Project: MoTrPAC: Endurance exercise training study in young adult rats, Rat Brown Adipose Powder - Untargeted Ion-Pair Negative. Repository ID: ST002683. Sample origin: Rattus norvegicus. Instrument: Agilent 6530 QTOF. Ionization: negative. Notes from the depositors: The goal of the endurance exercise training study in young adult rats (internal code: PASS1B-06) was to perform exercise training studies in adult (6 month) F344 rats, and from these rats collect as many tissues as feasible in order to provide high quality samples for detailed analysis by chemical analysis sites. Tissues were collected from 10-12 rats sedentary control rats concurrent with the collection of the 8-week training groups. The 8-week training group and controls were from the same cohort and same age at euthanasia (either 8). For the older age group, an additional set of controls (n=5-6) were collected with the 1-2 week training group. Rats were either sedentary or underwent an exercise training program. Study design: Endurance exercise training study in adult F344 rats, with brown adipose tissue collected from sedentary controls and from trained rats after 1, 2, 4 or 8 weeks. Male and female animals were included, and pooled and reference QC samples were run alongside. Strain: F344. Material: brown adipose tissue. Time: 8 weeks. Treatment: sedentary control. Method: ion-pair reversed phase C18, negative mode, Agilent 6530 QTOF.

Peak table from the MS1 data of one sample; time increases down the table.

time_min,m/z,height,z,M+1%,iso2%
11.04,634.930,8.1e3,-,-,-
11.04,719.908,5.8e3,-,-,-
11.04,697.925,3.3e3,-,-,-
11.06,748.115,4.4e3,1,35,-
11.06,889.862,3.5e3,-,-,-
11.07,462.192,4.6e3,1,37,-
11.07,804.885,4.0e3,1,24,-
11.07,974.840,2.5e3,-,-,-
11.07,141.017,2.3e3,-,-,-
11.14,772.177,2.6e3,1,41,-
11.16,231.944,2.9e3,-,-,-
11.17,486.876,4.4e3,-,-,-
11.19,749.924,3.8e3,1,54,-
11.21,194.988,7.2e3,-,-,-
11.21,826.787,3.4e3,-,-,-
11.21,741.809,3.3e3,-,-,-
11.21,459.194,3.3e3,1,33,-
11.21,379.297,2.4e3,-,-,-
11.21,996.742,2.2e3,-,-,-
11.21,590.961,2.1e3,-,-,-
11.22,395.149,5.7e3,1,38,-
11.22,161.913,5.3e3,-,-,-
11.22,401.898,3.6e3,-,-,-
11.22,656.831,3.5e3,-,-,-
11.22,133.923,2.3e3,-,-,-
11.24,100.934,8.1e3,-,-,-
11.24,115.920,7.6e3,-,-,-
11.24,800.145,7.5e3,1,39,9
11.24,571.853,5.1e3,-,-,-
11.24,241.011,4.0e3,-,-,-
11.24,128.950,3.2e3,-,-,-
11.24,911.765,2.5e3,-,-,-
11.24,822.126,2.1e3,-,-,-
11.26,63.993,7.0e3,-,-,-
11.26,951.134,4.5e3,1,67,23
11.26,1042.220,3.4e3,1,34,23
11.26,99.926,2.6e3,-,-,-
11.26,112.986,2.5e3,-,-,-
11.26,823.116,2.3e3,-,-,-
11.27,62.987,4.2e3,-,-,-
11.27,126.988,4.1e3,-,-,-
11.27,125.984,2.4e3,-,-,-
11.29,116.928,4.5e3,-,-,-
11.29,561.541,4.3e3,2,44,-
11.31,226.995,6.0e3,-,-,-
11.31,1097.631,3.6e3,2,94,-
11.31,1108.625,2.1e3,1,63,-
11.32,1127.098,6.4e3,1,41,46
11.32,1146.068,5.8e3,1,44,29
11.32,1109.122,4.6e3,1,44,31
11.32,546.074,4.5e3,2,51,-
11.32,1131.102,3.8e3,1,52,33
11.32,207.011,2.7e3,-,-,-
11.34,1093.659,7.2e3,1,37,10
11.34,1104.148,4.4e3,2,116,-
11.34,1153.087,3.1e3,1,55,36
11.34,1115.638,3.1e3,-,-,-
11.34,1149.078,2.3e3,1,45,80
11.34,1126.630,2.1e3,1,46,-
11.36,602.208,3.7e3,1,34,-
11.36,618.201,2.6e3,1,38,-
11.37,1014.149,3.2e3,1,45,-
11.37,940.618,2.2e3,2,82,-
11.39,1064.998,8.5e3,1,32,13
11.39,867.044,2.1e3,-,-,-
11.41,852.139,9.5e3,1,35,13
11.41,1149.975,5.2e3,1,33,21
11.41,874.116,4.4e3,1,41,15
11.44,399.321,7.0e3,1,25,-
11.44,339.300,4.9e3,1,21,-
11.44,1103.144,3.2e3,-,-,-
11.46,415.210,2.9e3,-,-,-
11.47,402.296,6.6e3,-,-,-
11.50,937.060,7.2e3,1,32,14
11.50,915.077,6.5e3,1,29,15
11.50,852.086,6.0e3,1,33,15
11.50,1022.036,4.8e3,1,34,21
11.50,1107.013,4.2e3,1,46,-
11.50,1191.994,2.2e3,-,-,-
11.54,1055.349,3.2e3,1,42,-
11.55,366.265,1.1e4,1,30,-
11.55,712.125,2.9e3,-,-,-
11.55,369.240,2.8e3,-,-,-
11.55,882.079,2.2e3,-,-,-
11.57,637.287,3.2e3,1,23,-
11.59,162.999,2.5e3,-,-,-
11.62,785.153,2.4e3,-,-,-
11.65,316.921,8.5e3,-,-,-
11.65,1122.189,5.0e3,1,36,29
11.67,343.260,2.7e3,-,-,-
11.69,477.184,7.5e3,-,-,-
11.69,168.989,6.9e3,-,-,-
11.69,357.312,3.5e3,-,-,-
11.74,784.149,5.8e3,1,33,-
11.77,485.334,2.9e3,1,28,-
11.79,756.184,2.8e3,-,-,-
11.82,725.114,2.2e3,2,78,-
11.84,725.119,3.1e3,2,55,-
11.84,259.001,2.4e3,-,-,-
11.92,401.899,7.9e3,-,-,-
11.92,244.986,5.3e3,-,-,-
11.94,456.220,3.5e3,1,26,-
11.95,486.876,8.8e3,-,-,-
11.95,571.854,8.4e3,-,-,-
11.95,357.312,3.8e3,1,37,-
11.95,1166.698,2.8e3,-,-,-
11.97,656.832,8.1e3,-,-,-
11.97,343.260,5.0e3,1,25,-
11.97,996.743,4.9e3,-,-,-
11.97,1081.720,3.7e3,-,-,-
11.97,180.990,3.0e3,-,-,-
11.99,741.809,7.1e3,-,-,-
11.99,911.764,5.2e3,-,-,-
12.00,826.787,5.9e3,-,-,-
12.04,141.017,4.8e3,-,-,-
12.04,387.026,2.9e3,-,-,-
12.04,1160.680,2.5e3,-,-,-
12.05,463.014,5.0e3,-,-,-
12.05,143.992,3.7e3,-,-,-
12.05,305.023,3.5e3,-,-,-
12.07,465.987,4.6e3,-,-,-
12.07,644.091,2.3e3,1,28,-
12.07,545.017,2.2e3,-,-,-
12.09,299.006,9.5e3,1,13,-
12.09,381.010,7.8e3,1,18,-
12.09,310.905,6.8e3,-,-,-
12.09,374.993,6.6e3,1,16,-
12.09,301.981,6.3e3,-,-,-
12.09,377.967,5.5e3,-,-,-
12.09,383.984,5.5e3,-,-,-
12.09,456.998,5.3e3,-,-,-
12.09,474.843,3.5e3,-,-,-
12.09,459.971,3.4e3,-,-,-
12.09,729.776,3.3e3,-,-,-
12.09,386.959,2.3e3,-,-,-
12.10,432.272,8.0e3,1,20,-
12.10,222.952,7.8e3,-,-,-
12.10,644.798,3.7e3,-,-,-
12.10,380.942,2.8e3,-,-,-
12.10,234.976,2.8e3,-,-,-
12.10,538.999,2.5e3,-,-,-
12.10,468.964,2.3e3,-,-,-
12.10,389.864,2.2e3,-,-,-
12.10,423.007,2.1e3,-,-,-
12.12,395.882,7.5e3,-,-,-
12.12,559.820,3.4e3,-,-,-
12.12,808.031,2.8e3,1,20,-
12.14,984.709,2.7e3,-,-,-
12.17,836.150,1.1e4,1,38,9
12.17,814.753,3.8e3,-,-,-
12.19,480.860,4.9e3,-,-,-
12.19,650.815,4.9e3,-,-,-
12.19,858.131,3.0e3,1,44,-
12.19,243.900,2.6e3,-,-,-
12.20,343.261,2.2e3,-,-,-
12.22,565.838,6.0e3,-,-,-
12.25,389.241,5.2e3,-,-,-
12.27,119.036,2.2e3,-,-,-
12.29,427.355,2.5e3,-,-,-
12.30,430.329,4.7e3,1,25,-
12.32,820.770,3.9e3,-,-,-
12.32,990.725,3.5e3,-,-,-
12.32,386.230,3.0e3,-,-,-
12.32,242.175,2.2e3,-,-,-
12.34,735.792,5.5e3,-,-,-
12.34,905.747,4.1e3,-,-,-
12.34,276.995,2.5e3,-,-,-
12.37,210.150,6.3e3,1,22,-
12.39,408.057,3.7e3,-,-,-
12.39,311.124,3.0e3,-,-,-
12.42,1075.702,3.0e3,-,-,-
12.47,924.126,3.9e3,1,32,-
12.47,1009.104,3.1e3,-,-,-
12.47,1094.082,3.1e3,1,20,-
12.47,1003.087,2.7e3,-,-,-
12.47,833.131,2.2e3,-,-,-
12.49,850.165,3.7e3,1,31,-
12.49,309.000,2.7e3,-,-,-
12.49,748.154,2.3e3,-,-,-
12.49,839.149,2.1e3,-,-,-
12.50,373.011,2.5e3,-,-,-
12.54,387.023,2.4e3,-,-,-
12.59,294.986,3.1e3,-,-,-
12.59,609.030,2.6e3,-,-,-
12.59,435.019,2.2e3,-,-,-
12.60,523.028,2.6e3,-,-,-
12.62,391.003,2.2e3,-,-,-
12.62,497.023,2.2e3,-,-,-
12.64,419.020,2.1e3,-,-,-
12.64,415.018,2.1e3,-,-,-
12.65,597.247,4.2e3,1,36,-
12.65,599.261,3.7e3,-,-,-
12.65,760.479,2.6e3,1,52,-
12.65,510.252,2.4e3,-,-,-
12.65,585.026,2.1e3,-,-,-
12.67,484.376,3.2e3,-,-,-
12.67,454.049,3.0e3,-,-,-
12.67,555.023,2.8e3,-,-,-
12.67,1160.679,2.4e3,-,-,-
12.67,625.036,2.2e3,-,-,-
